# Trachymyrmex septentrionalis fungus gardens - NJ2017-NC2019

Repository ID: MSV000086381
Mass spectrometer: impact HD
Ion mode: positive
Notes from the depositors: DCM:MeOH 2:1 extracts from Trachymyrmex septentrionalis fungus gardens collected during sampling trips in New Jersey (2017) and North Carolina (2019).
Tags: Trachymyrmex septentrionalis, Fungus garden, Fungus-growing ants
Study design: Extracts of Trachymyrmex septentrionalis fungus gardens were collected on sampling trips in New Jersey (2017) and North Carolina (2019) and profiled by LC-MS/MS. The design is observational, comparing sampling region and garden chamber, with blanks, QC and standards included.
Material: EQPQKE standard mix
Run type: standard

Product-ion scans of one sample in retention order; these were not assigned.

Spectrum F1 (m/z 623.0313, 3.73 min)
289.9308 <5>, 290.9165 <4>, 331.9438 <9>, 351.9526 <6>, 353.9470 <4>, 393.9645 <18>, 413.9710 <10>, 415.9665 <10>, 455.9836 <14>, 457.9788 <5>, 475.9890 <17>, 477.9851 <30>, 540.0037 <76>, 541.0080 <8>, 558.0153 <25>, 623.0311 <100>

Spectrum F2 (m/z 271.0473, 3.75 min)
93.0395 <1>, 119.0229 <3>, 120.0256 <1>, 145.0048 <2>, 152.9962 <15>, 153.9983 <1>, 155.0312 <1>, 163.0157 <2>, 229.0356 <1>, 243.0474 <1>, 271.0472 <100>

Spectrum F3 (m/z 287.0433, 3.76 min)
105.0046 <1>, 107.0215 <1>, 109.0005 <1>, 110.9800 <1>, 121.0023 <6>, 133.0039 <1>, 135.0201 <1>, 136.9990 <3>, 145.0409 <1>, 147.0210 <2>, 152.9958 <17>, 153.9995 <1>, 157.0427 <2>, 161.0379 <1>, 164.9971 <6>, 166.0012 <1>, 171.0234 <1>, 183.0097 <2>, 185.0408 <2>, 189.0360 <1>, 203.0529 <1>, 213.0376 <5>, 214.0416 <1>, 229.0336 <1>, 231.0495 <3>, 241.0347 <3>, 242.0405 <1>, 258.0388 <4>, 259.0455 <2>, 269.0313 <1>, 287.0432 <100>

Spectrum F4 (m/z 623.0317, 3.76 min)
287.9354 <3>, 289.9311 <4>, 331.9445 <9>, 351.9530 <8>, 393.9637 <18>, 413.9706 <10>, 415.9679 <10>, 455.9829 <15>, 457.9805 <6>, 475.9900 <17>, 477.9860 <31>, 540.0042 <81>, 541.0073 <10>, 558.0152 <26>, 623.0317 <100>

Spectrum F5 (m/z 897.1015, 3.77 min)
277.1273 <6>, 287.0430 <48>, 288.0441 <6>, 324.9944 <12>, 331.0121 <5>, 343.0033 <19>, 344.0078 <6>, 361.0161 <53>, 362.0204 <8>, 379.0280 <64>, 380.0275 <6>, 597.0611 <6>, 611.0522 <22>, 612.0547 <8>, 613.0588 <7>, 629.0611 <100>, 630.0663 <36>, 631.0665 <8>, 647.0784 <6>, 703.0428 <6>

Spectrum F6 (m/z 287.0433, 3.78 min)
105.0053 <1>, 107.0206 <1>, 110.9797 <1>, 121.0021 <7>, 122.0054 <1>, 133.0035 <1>, 135.0196 <1>, 136.9989 <3>, 145.0412 <1>, 147.0203 <2>, 152.9957 <17>, 153.9994 <2>, 157.0428 <2>, 161.0375 <1>, 164.9973 <7>, 166.0027 <1>, 171.0228 <1>, 183.0092 <2>, 185.0407 <2>, 189.0349 <1>, 197.0410 <1>, 213.0379 <5>, 214.0405 <1>, 229.0350 <1>, 231.0503 <3>, 241.0347 <4>, 242.0376 <1>, 258.0397 <4>, 259.0454 <3>, 269.0309 <1>, 287.0432 <100>

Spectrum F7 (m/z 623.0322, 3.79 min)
269.9258 <3>, 289.9315 <5>, 331.9450 <9>, 351.9511 <5>, 393.9635 <16>, 413.9713 <9>, 415.9665 <10>, 455.9828 <14>, 457.9800 <4>, 475.9888 <15>, 477.9857 <28>, 540.0037 <80>, 541.0060 <8>, 558.0150 <23>, 623.0314 <100>

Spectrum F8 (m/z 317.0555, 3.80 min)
121.0031 <3>, 135.0198 <2>, 151.0162 <3>, 152.9948 <22>, 164.0260 <2>, 201.0359 <3>, 203.0153 <3>, 218.0398 <3>, 228.0243 <7>, 229.0335 <12>, 230.0358 <3>, 233.0268 <2>, 245.0307 <4>, 246.0367 <9>, 256.0231 <2>, 257.0293 <8>, 261.0551 <2>, 273.0257 <7>, 274.0343 <22>, 275.0397 <3>, 284.0181 <2>, 285.0291 <17>, 286.0248 <3>, 287.0406 <3>, 288.0509 <2>, 302.0316 <71>, 303.0369 <10>, 304.0394 <2>, 317.0550 <100>

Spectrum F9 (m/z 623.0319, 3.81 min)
287.9362 <4>, 289.9316 <6>, 290.9155 <3>, 329.9504 <4>, 331.9449 <11>, 333.9406 <4>, 351.9514 <9>, 353.9484 <5>, 393.9642 <20>, 395.9619 <4>, 413.9710 <14>, 415.9672 <14>, 455.9839 <16>, 457.9780 <6>, 475.9900 <21>, 477.9855 <34>, 540.0038 <81>, 541.0081 <10>, 558.0154 <28>, 623.0316 <100>

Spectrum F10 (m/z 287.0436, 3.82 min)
107.0212 <1>, 110.9807 <1>, 121.0022 <5>, 133.0047 <1>, 136.9986 <2>, 145.0412 <1>, 147.0202 <2>, 152.9958 <16>, 154.0000 <1>, 157.0429 <2>, 164.9960 <5>, 166.0003 <1>, 171.0236 <1>, 183.0089 <2>, 185.0403 <1>, 189.0348 <1>, 213.0375 <4>, 229.0360 <1>, 231.0487 <2>, 241.0359 <2>, 258.0391 <4>, 259.0451 <3>, 269.0333 <1>, 287.0431 <100>

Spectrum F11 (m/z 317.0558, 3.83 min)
126.0060 <4>, 152.9966 <19>, 217.0311 <4>, 218.0399 <4>, 228.0262 <5>, 229.0380 <9>, 246.0346 <7>, 257.0282 <7>, 260.0170 <7>, 274.0342 <24>, 285.0293 <20>, 286.0292 <4>, 287.0413 <4>, 302.0316 <67>, 303.0402 <8>, 304.0334 <5>, 317.0547 <100>

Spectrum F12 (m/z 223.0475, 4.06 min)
73.0136 <5>, 132.9890 <3>, 151.0024 <6>, 162.9490 <3>, 169.0137 <10>, 170.9940 <2>, 178.9455 <2>, 189.0028 <4>, 190.9826 <67>, 191.9831 <11>, 192.9799 <6>, 194.9777 <2>, 196.9570 <6>, 207.0150 <71>, 208.0160 <12>, 208.9945 <100>, 209.9950 <15>, 210.9916 <8>, 214.9692 <4>

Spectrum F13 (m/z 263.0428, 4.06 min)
130.9575 <3>, 169.0127 <2>, 186.9782 <2>, 190.9845 <4>, 191.9837 <3>, 207.0148 <25>, 208.0140 <5>, 208.9959 <8>, 209.9952 <2>, 223.0446 <4>, 225.0265 <100>, 226.0287 <20>, 227.0081 <15>, 228.0079 <3>, 242.9886 <3>

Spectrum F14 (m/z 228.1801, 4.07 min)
67.0196 <13>, 79.0220 <10>, 81.0378 <21>, 95.0562 <53>, 109.0741 <12>, 119.0570 <6>, 123.0902 <12>, 133.0761 <8>, 134.9878 <6>, 152.9994 <16>, 170.0128 <9>, 172.0147 <8>, 191.9815 <25>, 192.9776 <38>, 193.9817 <33>, 194.9776 <17>, 197.9596 <8>, 199.9519 <10>, 208.0160 <22>, 209.0144 <29>, 210.0132 <64>, 210.9944 <54>, 211.9922 <100>, 212.9906 <36>, 217.9655 <9>, 225.0272 <9>, 226.0279 <91>

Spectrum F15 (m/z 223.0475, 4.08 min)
73.0133 <5>, 91.0273 <3>, 132.9886 <3>, 151.0015 <7>, 162.9485 <3>, 164.9641 <3>, 169.0139 <9>, 178.9445 <2>, 180.9604 <2>, 189.0030 <4>, 190.9823 <66>, 191.9829 <12>, 192.9799 <6>, 194.9773 <3>, 196.9574 <5>, 198.9722 <2>, 207.0150 <70>, 208.0159 <11>, 208.9945 <100>, 209.9950 <17>, 210.9922 <8>, 214.9689 <4>

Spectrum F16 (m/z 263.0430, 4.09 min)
190.9816 <6>, 207.0147 <22>, 208.0168 <6>, 208.9944 <7>, 223.0480 <3>, 225.0268 <100>, 226.0285 <17>, 227.0069 <14>, 228.0235 <4>

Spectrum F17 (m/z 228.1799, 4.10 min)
74.0128 <8>, 81.0377 <31>, 82.0438 <7>, 93.0419 <10>, 95.0553 <53>, 97.0707 <7>, 109.0733 <19>, 133.0767 <9>, 134.9859 <7>, 138.9812 <9>, 148.0619 <10>, 170.0190 <7>, 191.9818 <27>, 192.9778 <36>, 193.9805 <52>, 194.9785 <15>, 208.0164 <12>, 209.0136 <32>, 210.0101 <61>, 210.9915 <54>, 211.9923 <100>, 212.9887 <27>, 225.0273 <7>, 226.0287 <84>

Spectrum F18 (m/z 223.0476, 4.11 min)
73.0132 <6>, 91.0277 <2>, 132.9888 <2>, 151.0010 <6>, 169.0146 <10>, 180.9600 <2>, 189.0037 <3>, 190.9824 <64>, 191.9830 <9>, 192.9795 <5>, 194.9765 <2>, 196.9575 <7>, 198.9730 <2>, 207.0149 <60>, 208.0151 <10>, 208.9944 <100>, 209.9951 <15>, 210.9921 <8>, 214.9694 <4>

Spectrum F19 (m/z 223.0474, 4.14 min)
73.0140 <4>, 91.0271 <2>, 132.9884 <5>, 149.0225 <2>, 151.0011 <6>, 164.9636 <3>, 169.0137 <8>, 180.9610 <5>, 189.0035 <3>, 190.9825 <60>, 191.9833 <10>, 192.9794 <6>, 194.9766 <4>, 196.9580 <6>, 207.0149 <67>, 208.0155 <11>, 208.9946 <100>, 209.9950 <14>, 210.9932 <8>, 214.9693 <5>

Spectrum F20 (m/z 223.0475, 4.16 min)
73.0136 <6>, 91.0268 <2>, 118.9707 <2>, 132.9883 <4>, 143.0937 <5>, 151.0008 <3>, 162.9479 <2>, 167.0346 <2>, 169.0141 <10>, 189.0035 <4>, 190.9826 <64>, 191.9825 <12>, 192.9798 <5>, 194.9749 <2>, 196.9566 <7>, 207.0149 <73>, 208.0153 <9>, 208.9946 <100>, 209.9954 <14>, 210.9913 <10>, 214.9691 <4>

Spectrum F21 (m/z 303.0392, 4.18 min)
105.0437 <5>, 136.9970 <12>, 152.9960 <20>, 164.9951 <4>, 187.0175 <6>, 201.0347 <6>, 229.0340 <10>, 257.0312 <8>, 285.0277 <13>, 286.9974 <6>, 303.0396 <100>

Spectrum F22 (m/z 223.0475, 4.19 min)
73.0137 <6>, 91.0261 <3>, 118.9698 <3>, 132.9887 <3>, 143.0944 <3>, 151.0026 <4>, 162.9498 <2>, 164.9638 <3>, 169.0136 <11>, 178.9425 <3>, 189.0021 <3>, 190.9820 <54>, 191.9820 <11>, 192.9801 <6>, 194.9797 <3>, 196.9561 <4>, 198.9731 <3>, 207.0146 <66>, 208.0158 <12>, 208.9940 <100>, 209.9961 <12>, 210.9907 <9>, 214.9700 <3>

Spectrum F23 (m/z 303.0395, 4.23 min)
136.9981 <9>, 152.9957 <14>, 164.9979 <4>, 166.0007 <4>, 201.0395 <4>, 229.0321 <12>, 247.0434 <5>, 257.0310 <9>, 274.0359 <4>, 303.0378 <100>

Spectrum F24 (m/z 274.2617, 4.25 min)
70.0307 <2>, 88.0450 <11>, 102.0624 <5>, 106.0579 <14>, 212.2216 <2>, 230.2329 <3>, 256.2502 <24>, 257.2540 <6>, 274.2613 <100>

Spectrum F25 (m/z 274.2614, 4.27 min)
70.0309 <4>, 88.0449 <14>, 93.0410 <2>, 102.0635 <3>, 106.0580 <8>, 230.2317 <4>, 256.2500 <22>, 257.2519 <4>, 272.2242 <2>, 274.2616 <100>

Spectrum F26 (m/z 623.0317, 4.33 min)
125.9650 <4>, 289.9319 <6>, 329.9472 <4>, 331.9437 <11>, 333.9401 <4>, 351.9522 <7>, 353.9471 <5>, 393.9634 <21>, 413.9710 <13>, 415.9669 <11>, 455.9825 <17>, 457.9777 <6>, 475.9908 <19>, 477.9855 <33>, 540.0039 <88>, 541.0053 <9>, 558.0151 <30>, 623.0314 <100>

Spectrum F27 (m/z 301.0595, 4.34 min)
135.0214 <3>, 136.9980 <4>, 152.9950 <6>, 164.9979 <6>, 213.0354 <4>, 229.0362 <13>, 230.0421 <13>, 231.0461 <3>, 241.0345 <5>, 247.0411 <4>, 258.0386 <22>, 259.0390 <3>, 268.9660 <4>, 286.0352 <17>, 287.0417 <4>, 301.0596 <100>

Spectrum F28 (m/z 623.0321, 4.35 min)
269.9243 <4>, 287.9359 <4>, 289.9319 <5>, 290.9162 <4>, 329.9495 <4>, 331.9442 <8>, 333.9409 <4>, 351.9519 <8>, 353.9482 <4>, 373.9560 <3>, 393.9647 <19>, 395.9588 <4>, 413.9713 <13>, 415.9670 <13>, 455.9828 <17>, 457.9794 <7>, 475.9902 <21>, 477.9858 <35>, 540.0039 <87>, 541.0070 <9>, 558.0154 <29>, 559.0182 <4>, 623.0316 <100>

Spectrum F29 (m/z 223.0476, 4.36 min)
73.0122 <5>, 149.0011 <11>, 169.0136 <8>, 180.9613 <6>, 189.0096 <5>, 190.9830 <57>, 191.9837 <7>, 192.9805 <5>, 194.9763 <5>, 196.9582 <5>, 207.0156 <52>, 208.0157 <14>, 208.9943 <100>, 210.0007 <8>, 210.9932 <10>

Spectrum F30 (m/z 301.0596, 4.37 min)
152.9950 <16>, 164.9961 <6>, 229.0348 <12>, 230.0400 <14>, 257.0307 <7>, 258.0394 <25>, 259.0409 <9>, 269.0338 <6>, 274.0302 <5>, 285.0050 <6>, 286.0375 <30>, 301.0593 <100>

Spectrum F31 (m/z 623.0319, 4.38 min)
269.9239 <4>, 287.9371 <4>, 289.9312 <6>, 291.9275 <4>, 331.9451 <10>, 333.9408 <4>, 351.9509 <7>, 353.9460 <4>, 373.9581 <4>, 393.9641 <18>, 413.9706 <12>, 415.9664 <12>, 455.9826 <15>, 457.9792 <4>, 475.9906 <17>, 477.9851 <33>, 540.0045 <81>, 541.0065 <10>, 558.0146 <28>, 559.0181 <3>, 623.0314 <100>

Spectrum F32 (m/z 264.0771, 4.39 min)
190.9833 <11>, 191.9824 <5>, 207.0148 <24>, 208.0164 <4>, 208.9967 <26>, 225.0275 <100>, 226.0262 <21>, 227.0085 <38>, 228.0070 <7>, 229.0066 <4>

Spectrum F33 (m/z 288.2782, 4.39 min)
88.0452 <23>, 106.0581 <73>, 121.0016 <20>, 147.0201 <25>, 152.9947 <84>, 213.0400 <35>, 242.2329 <28>, 288.2783 <100>

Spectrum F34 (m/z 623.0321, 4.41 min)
269.9250 <4>, 287.9347 <4>, 289.9319 <5>, 290.9147 <3>, 291.9277 <4>, 331.9442 <8>, 351.9516 <7>, 353.9474 <4>, 373.9561 <4>, 393.9641 <18>, 413.9709 <12>, 415.9655 <10>, 455.9831 <14>, 457.9791 <6>, 475.9897 <18>, 477.9852 <31>, 478.9849 <4>, 540.0043 <80>, 541.0070 <9>, 558.0146 <25>, 623.0314 <100>

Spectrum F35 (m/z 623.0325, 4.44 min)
125.9654 <4>, 269.9249 <4>, 287.9364 <4>, 289.9307 <5>, 290.9161 <4>, 291.9268 <4>, 331.9439 <11>, 351.9516 <6>, 353.9469 <3>, 373.9560 <3>, 393.9641 <20>, 395.9611 <4>, 413.9716 <12>, 415.9668 <12>, 455.9839 <16>, 457.9787 <6>, 475.9909 <19>, 477.9859 <32>, 478.9866 <4>, 540.0040 <82>, 541.0071 <9>, 558.0163 <30>, 623.0316 <100>

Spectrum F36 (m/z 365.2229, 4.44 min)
155.0252 <6>, 156.0325 <6>, 264.1171 <5>, 265.1279 <14>, 365.2209 <100>

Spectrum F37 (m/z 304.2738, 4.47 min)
69.0395 <4>, 82.0347 <6>, 83.0536 <7>, 93.0386 <5>, 95.0558 <10>, 97.0359 <6>, 109.0710 <4>, 137.0009 <12>, 152.9942 <9>, 164.9958 <4>, 226.2336 <8>, 229.0391 <4>, 238.2386 <27>, 239.2419 <8>, 240.2511 <11>, 250.2371 <22>, 251.2271 <6>, 256.2494 <19>, 268.2505 <100>, 269.2545 <16>, 286.2616 <29>, 304.2740 <17>

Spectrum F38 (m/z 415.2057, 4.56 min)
91.0233 <4>, 107.0576 <8>, 117.0438 <2>, 119.0590 <100>, 120.0625 <11>, 133.0399 <3>, 135.0559 <15>

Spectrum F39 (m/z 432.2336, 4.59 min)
84.9967 <3>, 91.0238 <5>, 107.0565 <27>, 108.0610 <5>, 111.0157 <4>, 119.0592 <100>, 120.0619 <8>, 129.0306 <5>, 133.0407 <4>, 135.0558 <55>, 136.0588 <6>, 147.0415 <4>, 303.1060 <3>

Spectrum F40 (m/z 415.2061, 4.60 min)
91.0238 <3>, 107.0573 <9>, 119.0591 <100>, 120.0624 <11>, 133.0394 <3>, 135.0556 <13>
